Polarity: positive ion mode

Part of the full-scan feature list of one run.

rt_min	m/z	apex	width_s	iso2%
17.70	676.679	4.5e1	9	-
17.70	674.661	4.3e1	16	-
17.70	630.597	4.2e1	4	-
17.70	577.556	4.0e1	5	-
17.70	535.494	3.6e1	4	-
17.70	642.589	3.4e1	10	-
17.70	687.679	2.4e1	6	-
17.70	520.494	2.2e1	4	-
17.70	491.439	2.0e1	3	-
17.70	682.640	1.8e1	4	-
17.71	553.557	3.7e1	10	-
17.71	313.240	2.9e1	10	-
17.71	547.495	2.8e1	4	-
17.71	705.535	2.7e1	7	-
17.71	685.448	2.6e1	6	-
17.71	555.565	2.4e1	6	-
17.71	559.496	2.2e1	5	-
17.71	528.428	2.1e1	7	-
17.72	550.542	5.1e1	11	-
17.72	591.564	4.4e1	4	-
17.72	688.673	3.3e1	8	-
17.72	508.483	2.4e1	4	-
17.72	678.693	4.9e1	11	-
17.72	621.614	4.4e1	9	-
17.72	357.264	3.7e1	5	-
17.72	546.503	3.5e1	9	-
17.72	670.647	3.0e1	4	-
17.72	406.329	2.9e1	5	-
17.72	533.483	2.9e1	4	-
17.72	733.564	2.4e1	4	-
17.72	480.453	2.4e1	5	-
17.72	544.480	2.0e1	5	-
17.72	339.350	2.0e1	8	-
17.72	380.349	1.8e1	5	-
17.73	610.626	6.3e1	11	-
17.73	550.532	5.9e1	9	-
17.73	618.597	5.9e1	5	-
17.73	562.534	5.0e1	15	-
17.73	589.556	2.7e1	4	-
17.73	542.564	2.7e1	8	-
17.73	484.486	2.3e1	12	-
17.73	410.357	1.7e1	6	-
17.73	555.457	1.6e1	7	-
17.73	701.686	1.5e1	6	-
17.74	540.550	5.3e1	13	-
17.74	536.518	5.2e1	6	-
17.74	401.292	3.6e1	7	-
17.74	600.547	3.2e1	7	-
17.74	642.607	2.7e1	8	-
17.74	494.472	2.4e1	5	-
17.74	521.494	2.3e1	2	-
17.74	304.981	2.0e1	7	-
17.75	660.645	4.4e1	7	-
17.75	526.535	4.2e1	12	-
17.75	595.613	3.8e1	5	-
17.75	533.477	3.1e1	5	-
17.75	406.342	2.9e1	5	-
17.75	706.707	2.9e1	4	-
17.75	584.610	2.8e1	3	-
17.75	570.586	2.5e1	5	-
17.75	528.561	1.9e1	10	-
17.76	662.663	6.2e1	12	-
17.76	538.541	5.2e1	3	-
17.76	658.631	4.8e1	7	-
17.76	549.520	3.6e1	4	-
17.76	563.539	3.4e1	7	-
17.76	586.543	2.6e1	7	-
17.76	532.487	2.5e1	5	-
17.76	900.716	1.5e1	3	-
17.77	638.659	5.8e1	10	-
17.77	593.572	5.1e1	3	-
17.77	596.618	4.8e1	2	-
17.77	609.617	4.2e1	4	-
17.77	537.524	3.1e1	3	-
17.77	569.591	2.7e1	4	-
17.77	612.545	2.4e1	4	-
17.77	705.728	2.1e1	4	-
17.77	500.519	1.6e1	4	-
17.78	684.640	2.9e1	4	-
17.78	507.471	2.7e1	7	-
17.78	129.994	2.5e1	3	-
17.78	558.497	2.4e1	4	-
17.78	517.459	2.4e1	4	-
17.78	689.530	2.0e1	6	-
17.78	582.599	5.4e1	6	-
17.78	147.991	2.2e1	3	-
17.78	731.585	1.7e1	5	-
17.78	495.458	1.5e1	3	-
17.79	637.647	4.1e1	4	-
17.80	678.701	4.3e1	3	-
17.80	504.843	4.1e1	5	-
17.80	651.664	3.8e1	4	-
17.80	657.627	1.6e1	7	-
17.81	435.823	5.9e1	2	-
17.81	185.994	5.2e1	2	-
17.81	114.020	4.3e1	2	-
17.81	101.969	3.0e1	3	-
17.81	562.727	2.9e1	3	-
17.81	563.729	2.5e1	2	-
17.81	698.685	2.2e1	3	-
17.82	121.964	6.4e1	2	-
17.82	137.970	6.1e1	3	-
17.82	313.908	5.6e1	3	-
17.82	375.799	4.4e1	4	-
17.82	446.817	3.8e1	5	-
17.83	284.911	5.3e1	3	-
17.83	158.007	3.9e1	4	-
17.83	112.963	4.5e1	4	-
17.83	283.915	3.3e1	5	-
17.86	239.894	5.5e1	6	-
17.87	396.748	3.1e1	3	-
17.87	280.924	1.6e1	3	-
17.88	253.910	5.1e1	5	-
17.89	217.867	2.0e1	10	-
17.89	125.966	2.0e1	8	-
17.90	358.816	3.6e1	3	-
17.90	133.931	2.7e1	6	-
17.91	159.970	5.9e1	6	-
17.91	301.895	2.4e1	6	-
17.91	117.939	1.8e1	4	-
17.92	151.953	2.6e1	4	-
17.92	153.958	2.0e1	6	-
17.92	296.871	1.8e1	3	-
17.93	420.799	2.2e1	5	-
17.93	109.022	2.1e1	8	-
17.94	145.937	3.8e1	7	-
17.94	110.522	3.3e1	14	-
17.94	199.989	3.3e1	5	-
17.94	140.964	3.0e1	2	-
17.94	494.821	2.9e1	7	-
17.94	421.799	2.6e1	6	-
17.94	156.974	5.0e1	8	-
17.94	299.907	4.0e1	7	-
17.94	512.828	3.6e1	9	-
17.94	117.943	3.6e1	4	-
17.94	126.964	3.1e1	5	-
17.94	137.992	2.6e1	5	-
17.95	147.972	6.3e1	14	-
17.95	144.986	3.4e1	6	-
17.95	260.879	2.5e1	4	-
17.96	112.964	6.0e1	12	-
17.96	143.965	4.1e1	9	-
17.96	131.975	2.0e1	5	-
17.96	140.998	1.5e1	4	-
17.97	149.959	5.1e1	9	-
17.97	146.979	3.1e1	4	-
17.98	263.875	3.6e1	3	-
17.98	305.895	1.7e1	5	-
17.99	158.012	2.0e1	5	-
18.00	304.897	4.6e1	13	-
18.00	260.877	3.4e1	4	-
18.00	276.899	2.8e1	6	-
18.00	300.905	2.7e1	5	-
18.00	453.792	5.2e1	15	-
18.00	525.728	1.7e1	4	-
18.01	256.895	2.9e1	19	-
18.01	238.374	1.7e1	7	-
18.01	180.993	1.6e1	4	-
18.02	169.984	5.4e1	5	-
18.02	117.939	3.1e1	11	-
18.02	176.979	1.6e1	6	-
18.03	144.990	2.5e1	6	-
18.04	127.458	2.0e1	5	-
18.04	102.016	1.6e1	10	-
18.04	409.799	1.4e1	5	-
18.05	363.793	6.4e1	6	-
18.05	480.727	2.7e1	17	-
18.05	509.732	2.7e1	12	-
18.05	285.896	2.5e1	6	-
18.05	451.794	1.5e1	4	-
18.05	155.997	3.1e1	7	-
18.05	597.653	1.5e1	9	-
18.06	275.892	4.0e1	4	-
18.06	318.803	3.0e1	9	-
18.06	131.974	1.9e1	12	-
18.06	247.874	1.7e1	6	-
18.06	218.871	1.6e1	4	-
18.07	406.798	1.6e1	4	-
18.07	183.981	1.5e1	3	-
18.09	112.959	4.0e1	6	-
18.11	262.863	1.5e1	4	-
18.12	184.992	2.0e1	5	-
18.13	288.894	1.8e1	6	-
18.15	303.894	2.9e1	7	-
18.16	143.964	4.1e1	6	-
18.16	180.988	1.5e1	4	-
18.17	100.510	2.1e1	14	-
18.17	361.799	1.9e1	5	-
18.20	303.887	2.6e1	4	-
18.21	260.886	2.4e1	4	-
18.21	318.805	2.3e1	4	-
18.22	406.792	1.7e1	6	-
18.23	263.868	3.2e1	8	-
18.23	453.781	2.2e1	4	-
18.24	117.937	2.6e1	6	-
18.26	149.959	2.2e1	7	-
18.26	318.799	1.9e1	3	-
18.26	171.996	1.5e1	4	-
18.28	143.964	4.1e1	12	-
18.29	145.935	3.4e1	20	-
